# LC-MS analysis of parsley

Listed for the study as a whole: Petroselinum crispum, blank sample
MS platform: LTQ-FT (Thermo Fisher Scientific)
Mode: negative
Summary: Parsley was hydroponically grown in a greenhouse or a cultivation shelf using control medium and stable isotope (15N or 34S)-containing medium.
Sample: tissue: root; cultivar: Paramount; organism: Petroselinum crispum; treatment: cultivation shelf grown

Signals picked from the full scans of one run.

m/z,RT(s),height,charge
586.221,3724,1.5e4,-
1361.543,3726,4.0e4,1
1151.469,3729,2.7e4,1
1167.441,3729,2.4e4,-
1129.574,3729,1.7e4,1
1246.019,3729,1.7e4,-
1129.351,3729,1.2e4,1
564.214,3731,6.2e4,1
272.089,3731,3.7e4,-
112.849,3731,3.7e4,-
225.904,3731,1.9e4,-
564.203,3731,1.9e4,1
181.071,3731,1.7e4,-
564.383,3731,1.4e4,-
564.092,3731,1.4e4,-
960.972,3731,1.4e4,-
561.888,3731,1.4e4,-
1130.558,3731,1.2e4,-
843.105,3733,7.0e4,-
614.744,3733,5.9e4,-
519.215,3733,5.8e4,1
612.651,3733,5.8e4,-
750.210,3733,5.5e4,-
562.076,3733,5.0e4,-
967.429,3733,4.6e4,-
677.025,3733,4.6e4,-
516.978,3733,4.6e4,-
747.097,3733,4.5e4,-
1124.129,3733,4.3e4,-
748.650,3733,4.0e4,-
561.200,3733,3.8e4,-
1129.535,3733,3.5e4,1
1122.375,3733,3.5e4,-
614.178,3733,3.4e4,-
481.137,3733,3.4e4,-
675.755,3733,3.4e4,-
552.757,3733,3.3e4,-
847.073,3733,3.1e4,-
673.227,3733,2.9e4,-
1125.887,3733,2.9e4,-
483.723,3733,2.7e4,-
1381.850,3733,2.6e4,-
518.467,3733,2.5e4,2
518.840,3733,2.5e4,-
1412.542,3733,2.5e4,2
671.970,3733,2.5e4,-
483.074,3733,2.3e4,-
613.695,3733,2.3e4,-
674.489,3733,2.3e4,-
1354.017,3733,2.2e4,-
565.225,3733,2.2e4,1
841.135,3733,2.2e4,-
615.795,3733,2.2e4,-
1105.493,3733,2.1e4,-
1343.906,3733,2.1e4,-
482.427,3733,1.9e4,-
450.507,3733,1.9e4,-
966.131,3733,1.9e4,-
345.477,3733,1.9e4,-
749.430,3733,1.9e4,-
559.456,3733,1.9e4,-
516.236,3733,1.8e4,-
751.777,3733,1.8e4,-
518.094,3733,1.8e4,-
517.349,3733,1.8e4,-
560.763,3733,1.7e4,-
561.304,3733,1.6e4,3
519.589,3733,1.6e4,2
1106.771,3733,1.5e4,-
562.515,3733,1.5e4,-
448.263,3733,1.4e4,-
520.340,3733,1.4e4,-
306.072,3733,1.4e4,-
449.944,3733,1.4e4,-
394.827,3733,1.3e4,-
844.093,3733,1.3e4,-
921.245,3733,1.3e4,-
964.836,3735,6.7e4,-
517.721,3735,5.7e4,-
562.955,3735,5.7e4,-
962.257,3735,5.4e4,-
1120.629,3735,4.6e4,-
959.691,3735,4.5e4,-
614.169,3735,3.9e4,-
610.573,3735,3.9e4,-
690.939,3735,3.8e4,-
560.326,3735,3.8e4,-
563.837,3735,3.8e4,-
1127.650,3735,3.6e4,-
564.261,3735,3.4e4,-
846.077,3735,2.9e4,-
479.854,3735,2.8e4,-
839.175,3735,2.4e4,-
789.638,3735,2.4e4,-
480.495,3735,2.3e4,-
482.104,3735,2.3e4,-
845.085,3735,2.2e4,-
368.507,3735,2.0e4,-
1348.941,3735,2.0e4,-
502.506,3735,2.0e4,-
566.608,3735,1.8e4,-
181.072,3735,1.7e4,-
480.174,3735,1.7e4,-
564.200,3735,1.7e4,1
520.716,3735,1.7e4,-
840.154,3735,1.5e4,-
480.816,3735,1.5e4,-
567.203,3735,1.4e4,-
290.927,3735,1.3e4,-
368.511,3735,1.3e4,-
448.542,3735,1.3e4,-
1118.888,3735,1.3e4,-
559.891,3735,1.2e4,-
614.159,3735,1.2e4,-
307.080,3738,5.4e4,-
308.072,3738,2.5e4,-
552.749,3738,2.1e4,-
1129.559,3738,1.8e4,-
1168.442,3738,1.2e4,-
1183.404,3740,2.8e4,1
1345.548,3740,2.1e4,1
1238.016,3740,1.8e4,-
1182.397,3740,1.7e4,-
723.274,3751,1.4e4,1
592.270,3754,1.6e4,1
678.183,3756,4.1e4,1
561.292,3758,1.9e4,1
739.268,3758,1.9e4,-
606.249,3761,1.7e4,1
578.254,3763,1.7e4,1
652.290,3766,1.7e4,1
611.282,3768,1.4e4,1
794.274,3776,2.8e4,1
626.275,3784,2.3e4,1
832.380,3796,1.5e4,1
403.224,3798,6.1e4,1
608.265,3801,2.3e4,1
797.274,3801,1.4e4,1
660.307,3803,3.6e4,1
739.268,3806,5.0e4,1
181.071,3808,1.2e4,-
699.302,3811,1.5e4,1
723.273,3813,6.4e4,1
526.212,3813,1.6e4,-
709.312,3813,1.4e4,-
809.433,3816,1.5e4,1
580.270,3819,2.4e4,1
722.259,3819,1.7e4,-
607.251,3819,1.4e4,1
814.300,3819,1.3e4,1
626.275,3826,1.3e4,1
403.224,3842,1.9e4,1
657.197,3850,2.6e4,1
622.280,3857,5.1e4,1
594.249,3860,7.2e4,1
575.225,3860,1.7e4,1
181.071,3862,1.2e4,-
568.270,3865,1.9e4,1
723.273,3873,5.0e4,1
606.249,3873,1.2e4,1
1089.513,3884,1.3e4,1
1084.533,3887,7.1e4,1
1018.484,3887,4.9e4,1
991.466,3887,3.5e4,1
1023.477,3887,1.2e4,1
449.230,3889,1.6e4,-
678.183,3904,2.2e4,1
181.072,3912,1.3e4,-
548.244,3917,1.4e4,1
636.259,3920,5.8e4,1
723.273,3925,1.5e4,1
562.223,3933,2.3e4,1
441.195,3938,5.0e4,1
564.238,3940,5.2e4,1
485.185,3940,3.4e4,1
575.225,3940,1.4e4,1
449.229,3953,2.6e4,1
832.380,3956,1.7e4,1
626.275,3958,1.2e4,1
668.285,3961,5.5e4,1
309.044,3966,1.9e4,1
925.480,3969,1.9e4,1
859.281,3971,7.2e4,1
181.072,3974,1.2e4,-
551.192,3976,1.4e4,1
564.238,3984,6.1e4,1
636.259,3987,5.8e4,1
714.342,3999,1.3e4,1
475.318,4002,2.5e4,1
779.421,4005,1.3e4,1
689.223,4015,1.4e4,1
534.228,4018,2.3e4,1
736.274,4025,2.0e4,1
594.249,4033,3.3e4,1
403.224,4033,1.3e4,1
280.983,4036,3.6e4,1
344.979,4040,2.5e4,1
1265.613,4048,3.4e4,1
630.286,4048,2.2e4,1
635.301,4048,1.6e4,1
